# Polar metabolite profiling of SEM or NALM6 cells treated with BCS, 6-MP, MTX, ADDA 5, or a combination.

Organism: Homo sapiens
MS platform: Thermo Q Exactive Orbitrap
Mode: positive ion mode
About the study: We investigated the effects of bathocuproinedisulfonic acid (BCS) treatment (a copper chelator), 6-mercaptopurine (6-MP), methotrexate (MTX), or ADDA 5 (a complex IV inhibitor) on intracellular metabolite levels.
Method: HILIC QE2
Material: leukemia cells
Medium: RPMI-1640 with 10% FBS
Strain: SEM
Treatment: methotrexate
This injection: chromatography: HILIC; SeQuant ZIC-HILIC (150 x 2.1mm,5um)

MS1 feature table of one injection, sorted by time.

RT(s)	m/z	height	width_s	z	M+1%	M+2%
388	249.145	1.3e5	22	-	-	-
388	445.108	1.2e5	33	-	-	-
391	84.044	6.5e5	45	-	-	-
391	189.087	4.4e5	22	-	-	-
391	72.044	4.3e5	25	-	-	-
391	233.151	2.8e5	12	-	-	-
391	218.140	1.5e5	13	-	-	-
391	179.112	1.3e5	19	-	-	-
391	245.151	1.3e5	19	-	-	-
391	345.086	1.3e5	25	-	-	-
394	262.092	4.9e5	40	-	-	-
394	99.068	3.7e5	12	-	-	-
394	212.055	3.4e5	27	-	-	-
398	102.128	1.6e5	27	-	-	-
402	152.057	1.3e6	15	-	-	-
402	141.114	1.3e5	13	-	-	-
403	124.083	7.8e5	10	-	-	-
403	115.050	6.2e5	6	-	-	-
403	100.087	5.2e5	10	-	-	-
403	135.081	1.4e5	19	-	-	-
404	115.087	9.1e5	7	-	-	-
404	117.066	7.9e5	7	-	-	-
404	256.056	7.1e5	6	-	-	-
404	99.092	6.9e5	9	-	-	-
404	75.055	5.0e5	9	-	-	-
404	144.113	2.8e5	9	-	-	-
404	428.083	2.3e5	6	-	-	-
404	410.073	2.3e5	6	-	-	-
404	294.081	2.1e5	7	-	-	-
404	212.103	1.6e5	7	-	-	-
404	169.072	1.6e5	7	-	-	-
404	721.505	1.4e5	27	-	-	-
404	147.077	1.3e5	6	-	-	-
406	217.045	1.5e6	7	-	-	-
406	171.113	1.0e6	13	-	-	-
406	226.180	7.2e5	13	-	-	-
406	380.090	7.0e5	13	-	-	-
406	193.109	6.9e5	7	-	-	-
406	170.093	6.7e5	7	-	-	-
406	257.077	6.3e5	12	-	-	-
406	233.077	6.3e5	10	-	-	-
406	168.113	6.0e5	6	-	-	-
406	129.102	6.0e5	10	-	-	-
406	184.108	5.6e5	9	-	-	-
406	204.087	5.5e5	13	-	-	-
406	127.087	5.3e5	7	-	-	-
406	123.067	5.0e5	9	-	-	-
406	215.066	4.7e5	13	-	-	-
406	178.123	4.3e5	15	-	-	-
406	168.077	4.2e5	7	-	-	-
406	445.978	4.2e5	6	-	-	-
406	114.103	4.2e5	9	-	-	-
406	139.087	4.1e5	7	-	-	-
406	191.093	4.0e5	7	-	-	-
406	209.103	4.0e5	7	-	-	-
406	124.051	3.9e5	12	-	-	-
406	213.098	3.8e5	12	-	-	-
406	218.066	3.6e5	13	-	-	-
406	275.087	3.6e5	12	-	-	-
406	153.066	3.4e5	9	-	-	-
406	211.119	3.4e5	7	-	-	-
406	239.139	3.3e5	13	-	-	-
406	272.087	3.2e5	7	-	-	-
406	173.092	3.2e5	10	-	-	-
406	207.124	3.1e5	7	-	-	-
406	205.108	3.0e5	7	-	-	-
406	223.119	2.9e5	9	-	-	-
406	187.071	2.9e5	13	-	-	-
406	203.066	2.9e5	6	-	-	-
406	197.056	2.8e5	13	-	-	-
406	218.103	2.7e5	7	-	-	-
406	248.114	2.7e5	6	-	-	-
406	180.077	2.7e5	9	-	-	-
406	178.098	2.6e5	6	-	-	-
406	128.034	2.6e5	37	-	-	-
406	249.108	2.5e5	10	-	-	-
406	232.119	2.5e5	9	-	-	-
406	172.108	2.5e5	7	-	-	-
406	196.108	2.5e5	7	-	-	-
406	261.108	2.4e5	12	-	-	-
406	252.108	2.4e5	12	-	-	-
406	219.098	2.4e5	9	-	-	-
406	180.113	2.3e5	6	-	-	-
406	275.124	2.2e5	9	-	-	-
406	165.087	2.2e5	9	-	-	-
406	135.055	2.1e5	9	-	-	-
406	247.093	2.1e5	10	-	-	-
406	221.103	2.1e5	12	-	-	-
406	286.103	2.1e5	7	-	-	-
406	225.098	2.0e5	9	-	-	-
406	198.087	2.0e5	6	-	-	-
406	207.088	2.0e5	9	-	-	-
406	191.066	1.9e5	13	-	-	-
406	181.072	1.9e5	10	-	-	-
406	202.119	1.9e5	12	-	-	-
406	194.093	1.8e5	12	-	-	-
406	201.051	1.8e5	12	-	-	-
406	141.102	1.8e5	12	-	-	-
406	177.087	1.8e5	16	-	-	-
406	173.082	1.8e5	4	-	-	-
406	294.054	1.7e5	12	-	-	-
406	201.098	1.7e5	7	-	-	-
406	169.061	1.7e5	10	-	-	-
406	227.114	1.7e5	12	-	-	-
406	335.106	1.6e5	12	-	-	-
406	253.082	1.6e5	13	-	-	-
406	212.114	1.6e5	10	-	-	-
406	203.093	1.6e5	9	-	-	-
406	169.097	1.6e5	9	-	-	-
406	165.066	1.6e5	22	-	-	-
406	239.114	1.6e5	7	-	-	-
406	227.066	1.6e5	15	-	-	-
406	377.166	1.6e5	10	-	-	-
406	184.072	1.6e5	10	-	-	-
406	305.098	1.5e5	12	-	-	-
406	434.935	1.5e5	13	-	-	-
406	151.087	1.5e5	9	-	-	-
406	663.452	1.5e5	18	-	-	-
406	240.109	1.4e5	10	-	-	-
406	155.045	1.3e5	15	-	-	-
406	168.066	1.3e5	52	-	-	-
406	293.098	1.3e5	18	-	-	-
406	258.060	1.3e5	21	-	-	-
406	128.143	1.3e5	28	-	-	-
407	100.112	8.2e5	6	-	-	-
409	101.071	1.3e6	19	-	-	-
409	146.045	6.4e5	12	-	-	-
409	104.071	5.5e5	7	-	-	-
409	209.077	1.3e5	6	-	-	-
410	276.195	4.7e5	15	-	-	-
410	203.139	4.6e5	16	-	-	-
410	836.914	3.1e5	15	-	-	-
410	410.101	2.5e5	15	-	-	-
410	232.043	2.0e5	16	-	-	-
410	182.045	1.6e5	27	-	-	-
413	76.039	1.5e5	13	-	-	-
416	88.076	6.9e5	6	-	-	-
416	79.021	5.7e5	7	-	-	-
416	104.071	5.5e5	6	-	-	-
416	134.081	4.0e5	6	-	-	-
416	90.055	3.4e5	6	-	-	-
416	86.060	2.3e5	7	-	-	-
416	132.066	1.4e5	6	-	-	-
418	90.091	1.9e5	13	-	-	-
422	300.069	2.2e5	19	-	-	-
424	397.145	3.3e5	9	-	-	-
424	440.943	2.9e5	9	-	-	-
424	836.914	2.6e5	9	-	-	-
424	408.971	1.7e5	9	-	-	-
424	804.942	1.3e5	10	-	-	-
425	158.154	1.3e6	21	-	-	-
425	244.079	3.1e5	13	-	-	-
425	234.077	1.6e5	27	-	-	-
427	84.044	1.3e6	12	-	-	-
427	100.112	1.2e6	12	-	-	-
427	103.039	7.9e5	6	-	-	-
427	72.081	7.9e5	6	-	-	-
427	79.021	7.3e5	37	-	-	-
427	85.028	2.7e5	6	-	-	-
427	177.088	2.1e5	12	-	-	-
427	123.097	1.6e5	13	-	-	-
431	161.092	4.5e5	9	-	-	-
431	120.061	2.3e5	10	-	-	-
431	244.190	2.3e5	12	-	-	-
431	275.123	1.8e5	9	-	-	-
431	206.077	1.6e5	10	-	-	-
431	320.078	1.5e5	19	-	-	-
431	167.048	1.5e5	13	-	-	-
431	196.108	1.3e5	9	-	-	-
431	147.076	1.2e5	15	-	-	-
433	165.051	1.1e6	7	-	-	-
433	273.071	1.0e6	7	-	-	-
433	245.077	1.0e6	7	-	-	-
433	271.092	9.0e5	6	-	-	-
433	242.113	7.2e5	6	-	-	-
433	358.124	6.6e5	7	-	-	-
433	160.133	6.4e5	7	-	-	-
433	387.102	6.3e5	16	-	-	-
433	144.982	5.5e5	6	-	-	-
433	296.131	5.0e5	7	-	-	-
433	116.067	5.0e5	7	-	-	-
433	241.154	4.9e5	6	-	-	-
433	280.136	4.7e5	7	-	-	-
433	136.062	4.5e5	6	-	-	-
433	213.087	4.5e5	6	-	-	-
433	295.054	3.8e5	7	-	-	-
433	181.028	3.6e5	13	-	-	-
433	721.505	3.4e5	7	-	-	-
433	227.066	3.3e5	7	-	-	-
433	116.076	3.2e5	21	-	-	-
433	205.191	3.1e5	7	-	-	-
433	195.077	3.0e5	7	-	-	-
433	149.071	2.9e5	9	-	-	-
433	132.095	2.8e5	4	-	-	-
433	319.113	2.8e5	6	-	-	-
433	361.123	2.7e5	34	-	-	-
433	205.118	2.6e5	6	-	-	-
433	253.104	2.5e5	7	-	-	-
433	256.082	2.4e5	6	-	-	-
433	286.103	2.4e5	16	-	-	-
